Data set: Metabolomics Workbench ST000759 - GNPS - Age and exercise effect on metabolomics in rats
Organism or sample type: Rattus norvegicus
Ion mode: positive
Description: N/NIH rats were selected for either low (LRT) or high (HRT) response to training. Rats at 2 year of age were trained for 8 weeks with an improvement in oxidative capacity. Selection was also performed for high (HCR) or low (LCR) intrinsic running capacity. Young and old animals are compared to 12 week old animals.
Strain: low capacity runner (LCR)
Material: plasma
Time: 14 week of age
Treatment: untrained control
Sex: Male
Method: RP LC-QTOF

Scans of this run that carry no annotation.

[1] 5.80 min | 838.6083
```
  838.6080  0.199
  780.5539  1.000
  184.0736  0.111
```

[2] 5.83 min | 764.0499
```
  764.0478  0.576
  743.4521  0.154
  734.0349  0.170
  725.5529  1.000
  705.5819  0.170
  704.5882  0.142
  703.5784  0.259
  666.4784  0.201
  542.4899  0.148
  184.0720  0.195
```

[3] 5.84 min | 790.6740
```
  783.5704  0.105
  782.5640  0.170
  781.5592  0.192
  780.5472  0.132
  757.5568  0.070
  756.5516  0.178
  731.4559  0.584
  703.5726  1.000
  607.4664  0.530
  184.0735  0.569
```

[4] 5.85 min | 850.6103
```
  850.5977  0.821
  792.5516  1.000
  184.0735  0.149
```

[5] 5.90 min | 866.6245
```
  866.6166  0.380
  808.5735  1.000
  807.5707  0.121
  806.5044  0.033
  783.5750  0.075
  184.0735  0.107
```

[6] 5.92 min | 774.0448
```
  774.0438  1.000
  769.5640  0.214
  767.5416  0.409
  766.5410  0.450
  757.5795  0.133
  746.5760  0.141
  745.5701  0.393
  744.5562  0.363
  708.4428  0.121
  184.0736  0.461
```

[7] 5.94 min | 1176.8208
```
  1176.8179  1.000
  806.5700  0.037
  805.5480  0.168
  804.5495  0.353
  768.5361  0.030
  767.5344  0.077
  766.5323  0.190
  745.4710  0.039
  404.3879  0.042
  369.3521  0.044
```

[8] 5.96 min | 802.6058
```
  744.5536  1.000
  743.4610  0.215
  619.4700  0.208
  219.1744  0.065
  184.0729  0.139
```

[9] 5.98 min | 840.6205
```
  782.5683  1.000
  184.0736  0.192
```

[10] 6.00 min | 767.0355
```
  767.0390  0.337
  729.5225  0.094
  728.5169  0.113
  708.4636  0.159
  707.4593  1.000
  584.4737  0.114
  583.4677  0.897
  561.4863  0.234
  184.0728  0.116
  146.9813  0.132
```

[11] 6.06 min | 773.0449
```
  769.4738  0.255
  746.5683  0.099
  739.5724  0.545
  738.5718  0.088
  733.5440  0.082
  717.5858  0.522
  680.5061  0.074
  186.0766  0.080
  185.0746  0.176
  184.0730  1.000
```

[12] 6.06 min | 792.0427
```
  792.0420  0.530
  758.5728  0.176
  755.5406  0.869
  754.5338  0.701
  733.5524  1.000
  696.4576  0.150
  571.4673  0.174
  370.3557  0.295
  369.3552  0.239
  184.0718  0.501
```

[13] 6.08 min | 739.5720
```
  739.5629  1.000
  737.2090  0.008
  732.5472  0.010
  680.4941  0.232
  598.4905  0.013
  556.5018  0.104
  59.0636  0.017
```

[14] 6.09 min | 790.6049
```
  732.5532  1.000
  184.0728  0.222
```

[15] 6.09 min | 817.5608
```
  810.5872  0.030
  809.5689  0.037
  808.5681  0.031
  807.5688  0.067
  806.5666  1.000
  769.4781  0.179
  759.5708  0.170
  645.4837  0.146
  184.0732  0.213
```

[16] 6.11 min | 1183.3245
```
  1183.3259  0.797
  828.5463  1.000
  807.5654  0.109
  806.5605  0.496
  769.4754  0.064
  754.5303  0.221
  732.5508  0.182
  718.5952  0.208
  717.5914  0.115
  717.5740  0.058
```

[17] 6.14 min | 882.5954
```
  882.5996  1.000
  865.5801  0.033
  795.5587  0.013
  783.5696  0.032
  782.5746  0.027
  605.5511  0.223
  184.0741  0.106
```

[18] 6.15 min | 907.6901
```
  890.5862  0.179
  806.5684  0.360
  630.5540  1.000
  629.5517  0.172
  341.3072  0.032
```

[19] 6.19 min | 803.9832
```
  784.5728  0.315
  783.5672  0.673
  782.5654  1.000
  758.5645  0.442
  745.4725  0.124
  621.4848  0.145
  184.0728  0.429
```

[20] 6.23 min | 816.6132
```
  816.6148  0.267
  758.5683  1.000
  184.0730  0.140
```

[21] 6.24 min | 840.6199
```
  840.6169  0.283
  782.5672  1.000
  184.0734  0.111
```

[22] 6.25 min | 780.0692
```
  760.5723  0.492
  759.5687  1.000
  758.5654  0.746
  721.4772  0.170
  597.4828  0.106
  575.5013  0.049
  185.0758  0.061
  184.0721  0.491
```

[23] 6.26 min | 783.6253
```
  781.0736  0.116
  185.0757  0.425
  184.0731  1.000
  125.0004  0.085
  86.0978  0.034
```

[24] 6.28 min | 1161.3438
```
  1161.3373  1.000
  806.5601  0.234
  805.5521  0.231
  804.5504  0.292
  783.5732  0.188
  782.5635  0.817
  781.5526  0.503
  780.5486  0.670
  759.5693  0.386
  758.5654  0.893
```

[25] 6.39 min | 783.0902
```
  781.5516  0.089
  780.5522  0.100
  759.5713  0.082
  758.5687  0.087
  185.0764  0.030
  184.0737  1.000
  125.0002  0.035
```

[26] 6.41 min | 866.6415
```
  866.6362  0.313
  808.5845  1.000
  184.0735  0.105
```

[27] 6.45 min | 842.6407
```
  784.5817  1.000
  783.4899  0.081
  659.4974  0.066
  184.0729  0.104
```

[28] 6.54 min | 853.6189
```
  853.6126  1.000
  795.5978  0.070
  766.5703  0.849
  184.0732  0.164
```

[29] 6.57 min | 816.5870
```
  816.5894  1.000
  758.5668  0.429
  184.0725  0.180
```

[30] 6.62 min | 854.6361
```
  854.6334  0.256
  796.5822  1.000
  184.0726  0.103
```

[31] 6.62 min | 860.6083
```
  860.6144  1.000
  773.5858  0.223
  772.5837  0.030
  759.5677  0.010
  184.0734  0.143
```

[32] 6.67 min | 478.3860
```
  478.3911  0.571
  88.1136  1.000
```

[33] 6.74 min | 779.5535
```
  779.5576  1.000
  760.5794  0.032
  739.4647  0.023
  651.4323  0.031
  638.5444  0.016
  638.4334  0.018
  607.5654  0.059
  577.5218  0.033
  504.3446  0.115
  478.3265  0.098
```

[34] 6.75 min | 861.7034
```
  861.7102  0.039
  761.5914  0.037
  760.5850  1.000
  185.0760  0.044
  184.0727  0.472
```

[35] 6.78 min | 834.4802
```
  831.9355  0.222
  651.5302  0.032
  550.3279  0.035
  524.3699  0.069
  184.9617  0.039
  184.0725  1.000
  124.9999  0.089
  86.0979  0.038
```

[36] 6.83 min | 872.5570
```
  872.5510  1.000
  814.6083  0.257
  813.6359  0.056
  813.6058  0.056
  813.4753  0.115
  789.6118  0.149
  788.6046  0.046
  786.6033  0.045
  289.2498  0.072
  184.0741  0.068
```

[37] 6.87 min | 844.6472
```
  844.6494  0.243
  786.5989  1.000
  184.0727  0.108
```

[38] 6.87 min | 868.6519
```
  868.6506  0.209
  810.5971  1.000
  184.0734  0.103
```

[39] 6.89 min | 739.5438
```
  739.5421  1.000
  721.5405  0.014
  598.5236  0.112
  597.5229  0.022
  379.2831  0.084
  378.2744  0.112
  362.2756  0.151
  361.2735  0.104
  281.3009  0.022
  184.0731  0.014
```

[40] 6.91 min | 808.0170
```
  788.6012  0.417
  787.6004  1.000
  786.5970  0.691
  749.5041  0.038
  625.5165  0.040
  185.0767  0.047
  184.0732  0.435
```

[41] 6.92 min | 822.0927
```
  822.0822  0.489
  811.5993  0.961
  810.5966  1.000
  808.5705  0.188
  789.6116  0.160
  788.6044  0.172
  787.6100  0.312
  786.5930  0.237
  774.5111  0.159
  184.0725  0.590
```

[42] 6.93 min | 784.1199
```
  782.5565  0.046
  781.5496  0.055
  780.5428  0.051
  759.5751  0.031
  758.5529  0.035
  185.0752  0.067
  184.0728  1.000
  125.0006  0.033
```

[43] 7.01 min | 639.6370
```
  639.6373  1.000
  622.4054  0.021
  622.3369  0.021
  622.2969  0.079
  552.5339  0.117
  540.5334  0.100
  534.5258  0.171
  522.5179  0.019
  264.2669  0.092
  88.1134  0.354
```

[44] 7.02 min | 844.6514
```
  844.6516  0.229
  786.5992  1.000
  184.0728  0.102
```

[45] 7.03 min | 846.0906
```
  788.6064  0.058
  787.6024  1.000
  786.5927  0.075
  184.0737  0.126
```

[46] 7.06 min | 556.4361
```
  556.4415  1.000
  539.5016  0.115
  539.4139  0.053
  538.5356  0.277
  371.2291  0.301
  283.2656  0.075
  266.2755  0.086
  265.2645  0.115
  177.1133  0.045
  133.0846  0.069
```

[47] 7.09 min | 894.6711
```
  894.6677  0.315
  836.6101  1.000
  811.6052  0.079
  184.0724  0.092
```

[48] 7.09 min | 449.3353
```
  449.3394  1.000
  366.1901  0.058
  350.3488  0.057
  266.1632  0.040
  176.0768  0.024
  59.0632  0.679
```

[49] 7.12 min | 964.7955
```
  964.7935  0.555
  574.5157  1.000
  413.2644  0.172
```

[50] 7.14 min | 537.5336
```
  537.5311  1.000
  519.5231  0.044
  299.3055  0.070
  282.2769  0.165
  281.2982  0.063
  267.2762  0.043
  266.2748  0.132
  265.2721  0.171
  264.2690  0.063
  253.2716  0.022
```

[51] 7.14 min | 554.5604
```
  536.5302  1.000
  534.5225  0.037
  518.5189  0.135
  506.5205  0.031
  284.2852  0.030
  283.2821  0.062
  266.2755  0.213
  265.2719  0.396
  264.2681  0.248
  253.2717  0.036
```

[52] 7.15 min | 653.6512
```
  653.6528  1.000
  554.5414  0.152
  552.5510  0.126
  552.5289  0.117
  536.5305  0.601
  535.5256  0.271
  534.5200  0.386
  265.2688  0.154
  264.2690  0.226
  102.1287  0.497
```

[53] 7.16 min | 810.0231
```
  807.6266  0.364
  785.6498  0.267
  785.5884  0.330
  784.5752  0.262
  750.5446  0.223
  750.5088  0.266
  748.5698  0.135
  626.5186  0.326
  624.5701  0.164
  184.0737  1.000
```

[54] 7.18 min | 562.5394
```
  562.5385  1.000
  545.4721  0.103
  545.4494  0.157
  527.4323  0.124
  517.4606  0.385
  300.2867  0.079
  282.2798  0.136
  195.1200  0.283
  133.0886  0.056
  89.0625  0.069
```

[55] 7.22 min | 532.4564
```
  515.4141  1.000
  347.2273  0.035
  329.2158  0.425
  161.0259  0.037
  143.0166  0.355
  115.0221  0.043
  55.0214  0.034
```

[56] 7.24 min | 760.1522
```
  185.0761  0.039
  184.0733  1.000
```

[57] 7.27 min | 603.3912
```
  279.1225  0.055
  279.1095  0.165
  277.0876  0.055
  271.2963  0.054
  89.1213  0.093
  89.1147  0.125
  88.1149  1.000
```

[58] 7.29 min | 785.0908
```
  785.0811  0.926
  762.5971  0.168
  726.5082  0.210
  725.5053  0.697
  602.5132  0.098
  601.5179  0.429
  580.5340  0.067
  579.5341  0.333
  184.0725  1.000
  146.9802  0.102
```

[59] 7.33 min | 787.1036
```
  787.0936  0.064
  785.5858  0.091
  784.5769  0.118
  763.6002  0.085
  762.5986  0.095
  185.0759  0.066
  184.0733  1.000
  124.9993  0.036
```

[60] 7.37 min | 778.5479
```
  760.5605  0.049
  743.6240  0.044
  637.5515  0.527
  510.2965  0.053
  418.3065  0.059
  392.2934  0.411
  387.2896  1.000
  361.2762  0.078
  307.3052  0.033
  184.0735  0.072
```
